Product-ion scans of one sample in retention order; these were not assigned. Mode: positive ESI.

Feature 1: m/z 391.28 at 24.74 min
{113.0855, 22}|{133.1269, 4}|{149.0202, 100}|{167.0233, 23}|{195.1943, 14}|{261.2417, 12}|{279.1815, 80}|{285.2567, 10}|{373.4367, 19}|{374.2953, 7}.

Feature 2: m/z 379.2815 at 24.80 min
{123.0667, 10}|{281.2928, 9}|{287.3072, 26}|{315.3086, 11}|{319.3266, 39}|{337.3654, 11}|{338.3754, 10}|{340.9796, 10}|{361.3782, 100}|{362.2273, 12}.

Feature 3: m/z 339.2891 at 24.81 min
{95.0852, 11}|{97.1009, 9}|{109.1011, 9}|{111.1168, 4}|{121.1011, 9}|{135.1168, 9}|{149.1324, 5}|{247.2421, 7}|{265.2524, 10}|{339.2892, 100}.

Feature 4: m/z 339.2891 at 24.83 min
{81.0721, 12}|{95.1024, 13}|{109.0231, 10}|{135.1196, 14}|{137.0274, 10}|{247.2582, 46}|{265.2709, 100}|{279.3086, 24}|{297.2712, 10}|{321.3606, 35}.

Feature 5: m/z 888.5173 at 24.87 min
{341.4215, 13}|{629.6494, 28}|{643.6851, 11}|{703.7366, 9}|{728.7017, 11}|{747.7610, 49}|{752.6441, 18}|{770.6234, 24}|{852.7504, 14}|{870.6940, 100}.

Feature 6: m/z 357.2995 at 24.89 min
{165.1768, 3}|{247.2463, 23}|{265.2671, 100}|{283.2585, 66}|{339.3485, 75}.

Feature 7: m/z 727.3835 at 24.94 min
{184.0805, 72}|{478.5294, 25}|{533.6367, 45}|{586.5878, 33}|{619.8521, 26}|{667.5957, 100}|{668.5084, 73}|{669.7014, 73}|{709.6585, 61}|{718.3602, 48}.

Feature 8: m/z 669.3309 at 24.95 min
{181.0261, 15}|{184.0739, 4}|{245.0936, 9}|{283.1089, 11}|{313.1199, 31}|{353.1879, 4}|{369.1825, 100}|{557.2061, 50}|{613.2681, 95}|{669.3303, 44}.

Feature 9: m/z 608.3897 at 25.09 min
{184.0004, 5}|{309.3023, 27}|{341.3336, 40}|{392.3487, 45}|{449.3729, 10}|{466.4423, 9}|{467.4385, 100}|{482.4014, 7}|{590.4662, 56}|{591.5333, 71}.

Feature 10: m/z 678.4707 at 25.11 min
{183.9941, 100}|{412.2259, 3}|{505.5446, 5}|{537.4974, 10}|{580.5590, 3}|{618.5890, 6}|{619.5262, 4}|{646.4893, 6}|{660.5108, 10}|{661.6743, 6}.

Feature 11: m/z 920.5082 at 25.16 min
{341.3809, 40}|{559.5131, 35}|{589.6324, 28}|{603.5129, 23}|{694.6075, 16}|{735.8669, 20}|{779.6768, 61}|{882.8000, 34}|{884.6964, 26}|{902.6493, 100}.

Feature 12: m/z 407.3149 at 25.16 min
{121.1011, 19}|{133.1011, 10}|{135.1168, 11}|{191.1792, 10}|{203.1793, 20}|{217.1955, 13}|{297.2579, 18}|{315.2680, 100}|{333.2788, 18}|{407.3155, 52}.

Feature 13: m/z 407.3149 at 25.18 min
{203.1916, 21}|{217.2598, 18}|{297.2625, 35}|{315.3052, 100}|{323.3164, 10}|{337.3783, 9}|{371.3717, 8}|{389.4516, 75}|{390.4041, 17}|{398.4143, 9}.

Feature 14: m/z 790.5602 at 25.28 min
{184.0300, 21}|{371.2597, 7}|{550.3474, 14}|{605.7108, 91}|{649.6593, 12}|{731.6448, 5}|{752.7499, 5}|{754.6491, 24}|{772.7010, 100}|{773.7886, 5}.

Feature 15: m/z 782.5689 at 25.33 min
{183.9890, 92}|{512.4275, 5}|{599.5654, 15}|{641.6111, 10}|{722.6737, 8}|{723.6671, 100}|{724.6091, 8}|{750.6008, 8}|{764.6392, 18}|{765.5800, 6}.

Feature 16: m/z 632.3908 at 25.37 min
{95.0852, 3}|{109.0646, 24}|{151.0753, 15}|{169.0858, 14}|{184.0732, 6}|{225.1121, 19}|{267.2681, 3}|{310.3105, 2}|{341.3048, 14}|{491.3729, 100}.

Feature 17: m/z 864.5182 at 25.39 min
{173.0810, 4}|{179.1436, 5}|{184.0732, 100}|{185.0767, 7}|{205.1228, 4}|{310.3100, 6}|{341.3048, 51}|{395.3145, 9}|{439.3418, 55}|{782.4816, 4}.

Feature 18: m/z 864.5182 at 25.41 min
{439.4146, 53}|{569.4533, 14}|{580.5463, 14}|{704.6547, 14}|{705.6180, 12}|{723.5925, 36}|{805.7017, 9}|{828.6356, 16}|{830.6375, 9}|{846.6156, 100}.

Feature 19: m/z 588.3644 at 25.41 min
{123.0440, 3}|{141.0547, 2}|{197.0808, 100}|{294.3153, 12}|{392.2923, 20}|{447.3076, 2}.

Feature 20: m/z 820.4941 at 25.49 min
{129.0544, 7}|{163.0747, 6}|{177.0910, 4}|{184.0732, 100}|{205.0858, 5}|{248.1280, 19}|{266.2843, 18}|{364.2604, 11}|{637.4818, 6}|{660.3871, 4}.

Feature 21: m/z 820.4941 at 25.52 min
{183.9915, 12}|{364.3130, 56}|{457.3971, 16}|{630.5514, 14}|{642.5104, 12}|{660.5324, 59}|{679.6220, 20}|{761.6318, 16}|{784.7056, 13}|{802.6570, 100}.

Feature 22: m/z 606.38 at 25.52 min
{154.0263, 3}|{168.1018, 3}|{184.0732, 100}|{340.1155, 3}|{341.3048, 8}|{395.3153, 6}|{453.3575, 28}|{465.3572, 24}|{508.4003, 5}.

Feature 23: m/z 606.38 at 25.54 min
{183.9863, 59}|{322.0916, 4}|{338.1295, 3}|{340.2519, 4}|{392.3858, 8}|{453.3894, 98}|{465.3934, 100}|{476.3582, 4}|{508.4894, 12}|{588.5430, 10}.

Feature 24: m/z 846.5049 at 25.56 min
{184.0992, 14}|{390.3287, 16}|{661.6884, 12}|{705.6086, 28}|{787.6151, 28}|{796.6937, 8}|{810.6375, 19}|{812.7935, 9}|{814.7802, 13}|{828.6260, 100}.

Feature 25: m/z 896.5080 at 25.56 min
{99.0438, 7}|{173.0806, 8}|{184.0731, 71}|{310.3094, 8}|{341.3046, 43}|{395.3147, 19}|{439.3415, 100}|{577.3771, 5}|{713.4877, 14}|{837.4909, 6}.

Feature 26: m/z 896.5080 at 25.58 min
{341.3577, 21}|{439.3640, 100}|{493.5742, 7}|{580.5267, 16}|{598.3799, 13}|{736.5474, 7}|{755.6000, 25}|{837.7394, 26}|{860.5150, 27}|{878.5692, 82}.

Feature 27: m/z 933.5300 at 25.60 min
{341.3448, 21}|{517.4612, 13}|{583.3518, 13}|{655.5854, 77}|{673.5805, 100}|{873.8571, 39}|{874.7740, 13}|{897.6374, 17}|{915.6186, 58}|{916.7293, 19}.

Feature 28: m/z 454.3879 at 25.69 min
{269.2369, 20}|{275.2793, 21}|{283.2535, 27}|{293.2874, 32}|{297.2273, 33}|{311.3305, 35}|{325.3486, 24}|{395.4017, 100}|{436.5196, 25}|{437.4914, 22}.

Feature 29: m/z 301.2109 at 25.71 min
{157.0321, 38}|{173.1884, 44}|{189.2250, 71}|{201.0964, 27}|{203.1548, 44}|{204.1039, 29}|{213.2463, 25}|{237.2324, 54}|{240.2832, 100}|{245.1710, 29}.

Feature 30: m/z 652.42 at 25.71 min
{184.0732, 100}|{189.0914, 10}|{258.1474, 13}|{309.2798, 11}|{390.2765, 12}|{412.1520, 51}|{511.3708, 20}|{572.4319, 11}|{609.3534, 24}|{634.3848, 14}.

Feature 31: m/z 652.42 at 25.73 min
{184.1089, 16}|{392.4391, 9}|{412.2244, 58}|{511.5171, 40}|{529.6004, 13}|{572.6900, 10}|{594.5283, 10}|{609.5621, 28}|{634.5376, 100}|{635.5747, 21}.

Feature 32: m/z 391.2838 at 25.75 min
{113.1000, 33}|{148.9628, 100}|{166.9644, 21}|{279.1593, 92}|{289.3586, 7}|{294.3292, 45}|{331.3200, 5}|{347.3480, 7}|{373.3872, 21}|{374.3092, 7}.

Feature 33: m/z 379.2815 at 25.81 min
{193.1371, 8}|{280.2601, 8}|{319.1990, 100}|{320.2971, 11}|{321.3608, 20}|{336.3467, 9}|{337.2364, 18}|{338.3416, 56}|{343.3876, 13}|{361.3645, 85}.

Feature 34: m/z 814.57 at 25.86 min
{184.0257, 17}|{390.3983, 3}|{425.3547, 3}|{574.4628, 3}|{629.6827, 11}|{673.6713, 12}|{754.7263, 4}|{755.6367, 11}|{778.5800, 6}|{796.6766, 100}.

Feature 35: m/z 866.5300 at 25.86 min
{184.0732, 100}|{341.3049, 48}|{342.3084, 23}|{343.3118, 16}|{439.3428, 28}|{440.3476, 25}|{441.3483, 16}|{564.4002, 17}|{565.3999, 37}|{683.4404, 16}.

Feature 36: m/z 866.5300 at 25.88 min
{341.4056, 23}|{439.4499, 16}|{440.4667, 12}|{564.5513, 14}|{565.5389, 12}|{681.8273, 13}|{706.6560, 11}|{725.7232, 23}|{807.4501, 31}|{848.6863, 100}.

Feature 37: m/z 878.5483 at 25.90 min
{341.3248, 13}|{575.4792, 11}|{641.6405, 18}|{646.4902, 35}|{660.5444, 33}|{689.5971, 12}|{819.7050, 37}|{826.5985, 22}|{844.6407, 100}|{860.6832, 47}.

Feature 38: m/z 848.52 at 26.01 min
{341.4244, 22}|{392.3776, 47}|{707.7310, 22}|{730.6213, 19}|{760.7073, 12}|{798.7564, 10}|{812.6626, 20}|{814.7922, 9}|{816.8765, 9}|{830.6498, 100}.

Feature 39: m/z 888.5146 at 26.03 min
{341.3781, 18}|{703.6371, 17}|{728.6821, 15}|{747.6858, 32}|{752.6948, 10}|{828.7740, 11}|{852.7708, 21}|{854.7235, 12}|{856.7569, 12}|{870.7151, 100}.

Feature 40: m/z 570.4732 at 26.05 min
{215.1089, 50}|{216.1480, 3}|{311.3211, 100}|{552.4863, 3}|{553.5435, 10}.

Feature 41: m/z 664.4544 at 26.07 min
{184.0354, 100}|{480.4542, 3}|{523.5168, 9}|{566.5531, 3}|{606.5790, 6}|{608.5340, 6}|{620.6202, 5}|{632.5653, 5}|{646.5514, 11}|{647.6252, 5}.

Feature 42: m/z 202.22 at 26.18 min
{142.0288, 100}|{143.0040, 20}|{146.0682, 4}|{160.1031, 20}|{161.1729, 11}|{161.9724, 4}|{184.1787, 11}|{185.0988, 3}.

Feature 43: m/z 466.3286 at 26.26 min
{294.3157, 5}|{312.3419, 33}|{423.2471, 3}|{448.3666, 100}|{449.3976, 12}.

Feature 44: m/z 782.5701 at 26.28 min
{183.9913, 92}|{597.6038, 3}|{599.7042, 20}|{641.7137, 9}|{684.6561, 5}|{723.5970, 100}|{724.6102, 7}|{750.5275, 6}|{764.5606, 20}|{765.5880, 4}.

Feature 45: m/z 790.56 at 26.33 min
{184.0027, 26}|{550.5107, 9}|{605.6991, 100}|{649.5977, 10}|{667.5913, 5}|{731.5704, 6}|{754.6471, 16}|{758.6146, 5}|{772.6747, 91}|{773.6541, 4}.

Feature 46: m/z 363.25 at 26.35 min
{99.0915, 46}|{148.9638, 16}|{195.2020, 18}|{247.1346, 100}|{265.0930, 24}|{303.2870, 11}|{305.2824, 22}|{307.2708, 9}|{309.7961, 13}|{321.3319, 13}.

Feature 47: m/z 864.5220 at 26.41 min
{341.3531, 56}|{439.4342, 53}|{485.5327, 15}|{563.5082, 66}|{569.4990, 20}|{577.5237, 22}|{686.5186, 24}|{704.5851, 34}|{723.6115, 73}|{846.6509, 100}.

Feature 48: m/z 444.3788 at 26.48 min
{176.9030, 21}|{342.2994, 19}|{381.3174, 26}|{384.0376, 20}|{386.3828, 14}|{416.3436, 19}|{426.3634, 98}|{427.3494, 100}|{429.1941, 54}|{434.6758, 22}.

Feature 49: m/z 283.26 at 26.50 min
{171.1368, 10}|{185.1602, 8}|{199.2224, 7}|{213.2084, 10}|{223.1642, 7}|{241.1160, 6}|{247.1856, 24}|{248.1706, 8}|{265.2179, 100}|{266.2681, 16}.

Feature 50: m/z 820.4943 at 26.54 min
{121.0644, 4}|{129.0546, 7}|{173.0807, 22}|{184.0731, 100}|{219.0865, 3}|{233.1006, 3}|{266.2844, 24}|{297.1333, 3}|{364.2610, 30}|{637.4922, 3}.

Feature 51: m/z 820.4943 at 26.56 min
{266.2621, 11}|{364.3178, 99}|{390.2573, 8}|{457.3715, 15}|{588.5448, 15}|{660.6108, 14}|{679.6401, 21}|{760.6898, 9}|{761.6490, 14}|{802.6576, 100}.

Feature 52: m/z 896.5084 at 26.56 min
{99.0438, 6}|{173.0806, 7}|{184.0731, 37}|{310.3112, 7}|{341.3044, 32}|{395.3146, 17}|{439.3416, 100}|{577.3760, 6}|{713.4937, 8}|{837.4805, 6}.

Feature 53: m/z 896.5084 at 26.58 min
{341.3654, 23}|{439.4398, 100}|{562.5405, 11}|{580.5361, 15}|{595.5331, 16}|{718.5509, 15}|{755.6324, 30}|{837.7757, 18}|{860.7498, 24}|{878.6727, 79}.

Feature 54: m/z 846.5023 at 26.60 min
{183.9934, 17}|{341.3219, 10}|{390.3700, 19}|{686.6233, 13}|{705.5527, 31}|{758.5721, 96}|{787.5754, 13}|{810.6412, 17}|{812.6992, 17}|{828.6335, 100}.

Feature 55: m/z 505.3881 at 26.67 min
{183.1476, 8}|{341.3494, 100}|{379.7013, 6}|{395.3611, 7}|{445.4615, 12}|{447.4164, 17}|{459.2836, 5}|{460.4483, 7}|{487.4044, 17}|{488.4456, 6}.

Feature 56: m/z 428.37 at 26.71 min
{269.2165, 4}|{270.3359, 5}|{312.3498, 5}|{319.0905, 6}|{341.1673, 23}|{359.0869, 3}|{368.3727, 8}|{369.3970, 100}|{370.4305, 11}|{411.4014, 4}.

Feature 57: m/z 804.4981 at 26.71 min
{146.9821, 6}|{184.0732, 100}|{282.2787, 3}|{299.2001, 4}|{313.2735, 18}|{367.2846, 3}|{489.3577, 4}|{611.4686, 6}|{621.4857, 13}|{629.4780, 8}.

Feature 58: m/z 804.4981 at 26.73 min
{184.0465, 18}|{313.3831, 27}|{545.5397, 19}|{611.7050, 28}|{645.7518, 25}|{663.7241, 26}|{709.6202, 20}|{745.6263, 65}|{770.7059, 87}|{786.6469, 100}.

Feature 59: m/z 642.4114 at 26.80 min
{163.0297, 6}|{187.1706, 4}|{279.1427, 100}|{284.3101, 3}|{364.3217, 63}|{374.2871, 3}|{392.3333, 15}|{501.4853, 29}|{583.4615, 10}|{624.5257, 41}.

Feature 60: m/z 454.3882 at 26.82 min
{255.2747, 21}|{283.3425, 21}|{293.3037, 53}|{297.3570, 33}|{311.2991, 22}|{325.3452, 22}|{395.4123, 100}|{396.3929, 20}|{436.4438, 42}|{437.5001, 52}.

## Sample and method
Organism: Papio anubis
Mass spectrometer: LTQ Orbitrap Velos (Thermo Scientific)
Preparation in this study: Lipid extraction from fetal left ventricle tissue; nanoACQUITY UPLC HSS T3 reverse-phase column, positive ESI, LTQ Orbitrap Velos, m/z 200-2000.
Run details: material: fetal cardiac tissue
Title: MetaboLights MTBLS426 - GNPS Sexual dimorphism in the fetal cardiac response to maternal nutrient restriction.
